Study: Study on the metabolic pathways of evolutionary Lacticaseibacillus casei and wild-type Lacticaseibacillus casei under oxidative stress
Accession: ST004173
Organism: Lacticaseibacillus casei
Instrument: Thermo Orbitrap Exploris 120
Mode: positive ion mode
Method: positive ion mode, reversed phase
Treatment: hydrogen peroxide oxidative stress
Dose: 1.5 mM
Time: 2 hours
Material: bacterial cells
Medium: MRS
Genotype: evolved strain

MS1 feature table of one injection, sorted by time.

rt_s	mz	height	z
230	370.7352	2.5e6	-
230	678.0657	2.4e6	-
230	629.3549	2.4e6	-
230	533.8025	2.3e6	-
230	279.1701	2.2e6	-
230	633.0316	2.1e6	-
231	433.2534	1.2e7	2
231	399.7563	1.0e7	2
231	408.2695	8.9e6	2
231	441.7667	8.3e6	2
231	80.1583	5.4e6	-
231	238.1071	4.6e6	-
231	472.6177	4.6e6	-
231	637.8682	4.0e6	2
231	80.2140	3.8e6	-
231	82.0501	3.8e6	-
231	631.8186	3.5e6	2
231	81.1042	2.9e6	-
231	709.9299	2.4e6	-
231	82.1059	2.4e6	-
231	749.3819	2.3e6	2
231	486.9587	1.1e7	-
231	740.9262	9.9e6	2
231	544.8246	8.2e6	-
231	798.5057	6.9e6	1
231	492.6342	5.5e6	3
231	537.3170	5.3e6	2
231	498.3097	4.2e6	3
231	483.6343	2.3e6	-
231	478.2931	2.2e6	-
231	677.0584	2.2e6	-
231	747.8783	2.2e6	2
231	511.3271	1.2e7	2
231	494.3020	1.2e7	2
231	553.3383	9.1e6	2
231	82.6042	4.2e6	-
231	754.9271	3.1e6	2
231	636.4178	2.5e6	-
231	540.3749	2.0e6	-
232	502.8140	1.1e7	2
232	762.9390	1.1e7	2
232	536.3111	9.7e6	2
232	507.3097	8.6e6	3
232	512.9851	6.7e6	3
232	732.4113	4.2e6	2
232	84.4961	3.2e6	-
232	82.6599	3.1e6	-
232	514.6372	2.7e6	3
232	771.3933	2.7e6	-
232	83.5501	2.3e6	-
232	71.1532	2.2e6	-
232	84.5518	2.1e6	-
232	662.0482	2.1e6	-
232	824.4845	2.0e6	-
232	413.2564	7.6e6	2
232	784.9516	7.5e6	2
232	421.7696	7.3e6	2
232	559.3318	6.6e6	2
232	463.7798	5.8e6	2
232	566.8375	4.6e6	1
232	842.5319	3.5e6	-
232	659.8817	3.5e6	2
232	85.0501	2.8e6	-
232	691.3986	2.6e6	3
232	676.7241	2.4e6	-
232	401.2617	2.0e6	-
232	533.3404	9.3e6	2
232	455.2666	8.1e6	2
232	558.3255	8.1e6	-
232	524.8272	7.8e6	-
232	430.2826	6.8e6	2
232	681.8946	5.4e6	2
232	516.8155	4.8e6	2
232	736.7687	3.8e6	3
232	776.4370	2.9e6	-
232	86.9420	2.5e6	-
232	73.5992	2.4e6	-
232	85.1059	2.0e6	-
232	86.9977	2.0e6	-
232	521.9851	9.6e6	3
232	581.3444	5.9e6	2
232	529.3124	4.1e6	3
232	722.0932	3.6e6	-
232	544.3223	3.2e6	-
232	798.9572	2.1e6	2
232	523.6369	2.0e6	-
233	527.6606	9.8e6	3
233	589.8589	3.3e6	-
233	766.1192	2.9e6	1
233	558.8253	2.6e6	-
233	735.7600	2.3e6	3
233	542.3361	1.2e7	3
233	536.6604	1.1e7	3
233	531.6538	7.6e6	-
233	443.7830	6.4e6	2
233	806.9652	6.1e6	2
233	477.2790	5.5e6	2
233	435.2697	5.5e6	2
233	703.9076	5.2e6	2
233	546.8404	4.4e6	-
233	485.7932	3.6e6	-
233	598.3725	3.1e6	2
233	766.7892	3.0e6	-
233	780.7947	2.3e6	-
233	588.8511	2.2e6	-
233	76.0451	1.9e6	-
233	817.9873	1.4e7	2
233	555.3541	6.5e6	2
233	452.2958	5.9e6	2
233	828.9776	5.3e6	2
233	471.2797	5.2e6	3
233	538.3300	5.2e6	2
233	795.4713	3.1e6	3
233	580.3372	3.0e6	-
233	582.2195	2.9e6	-
233	558.6633	2.9e6	3
233	712.4234	2.1e6	-
233	476.9553	2.0e6	-
234	545.6605	1.5e7	3
234	557.0115	1.4e7	3
234	551.3360	9.0e6	3
234	764.7765	1.9e6	3
234	831.4873	1.3e7	2
234	840.0000	9.1e6	2
234	568.8535	4.4e6	-
234	781.1302	3.4e6	-
234	611.8708	3.2e6	-
234	543.9882	3.0e6	-
234	573.3380	2.9e6	3
234	850.9900	2.7e6	2
234	507.8063	2.4e6	-
234	810.1445	2.0e6	-
234	478.7854	1.9e6	-
234	736.9428	1.4e7	2
234	870.5266	1.4e7	2
234	571.6868	1.3e7	3
234	575.0114	8.8e6	3
234	603.3587	8.4e6	2
234	580.6867	8.3e6	3
234	566.0113	8.2e6	3
234	853.4999	7.6e6	2
234	725.9208	5.0e6	2
234	474.3091	5.0e6	2
234	642.3999	4.9e6	2
234	577.3668	4.8e6	2
234	747.9337	4.6e6	2
234	620.3858	4.2e6	2
234	491.6308	3.7e6	3
234	457.2838	3.3e6	2
234	499.2927	3.0e6	2
234	465.7963	2.8e6	2
234	423.2748	2.2e6	-
234	530.2958	2.1e6	-
234	582.6713	2.0e6	-
234	586.3625	1.2e7	3
234	284.1392	8.9e6	1
234	485.9553	7.5e6	3
234	625.3710	7.0e6	2
234	589.6873	5.2e6	1
234	862.0133	5.0e6	2
234	560.8414	2.8e6	-
234	465.2855	2.8e6	-
234	512.3157	2.3e6	-
235	500.6307	1.1e7	3
235	758.9560	9.2e6	2
235	892.5401	7.7e6	2
235	875.5136	5.3e6	2
235	506.3062	4.3e6	3
235	83.0604	4.3e6	-
235	769.9469	3.9e6	2
235	633.8824	3.6e6	2
235	610.0379	3.4e6	3
235	582.3549	3.1e6	2
235	884.0262	3.0e6	2
235	873.0039	2.2e6	2
235	603.0239	1.9e6	-
235	584.0112	1.5e7	3
235	601.0379	1.1e7	3
235	772.4559	9.5e6	2
235	889.4818	6.9e6	1
235	647.3851	6.5e6	2
235	595.3627	5.2e6	3
235	570.3383	4.0e6	-
235	599.3805	3.6e6	2
235	604.6972	3.5e6	3
235	496.3220	2.9e6	-
235	590.8671	2.3e6	-
235	479.2978	2.1e6	-
235	526.9916	1.9e6	-
235	515.3062	1.1e7	3
235	598.6867	8.7e6	3
235	615.7133	8.4e6	3
235	604.3631	8.1e6	1
235	780.9693	6.0e6	2
235	664.4125	5.7e6	2
235	590.0212	5.6e6	3
235	532.6671	4.8e6	-
235	517.6574	4.6e6	3
235	520.9817	4.3e6	3
235	588.0136	3.5e6	3
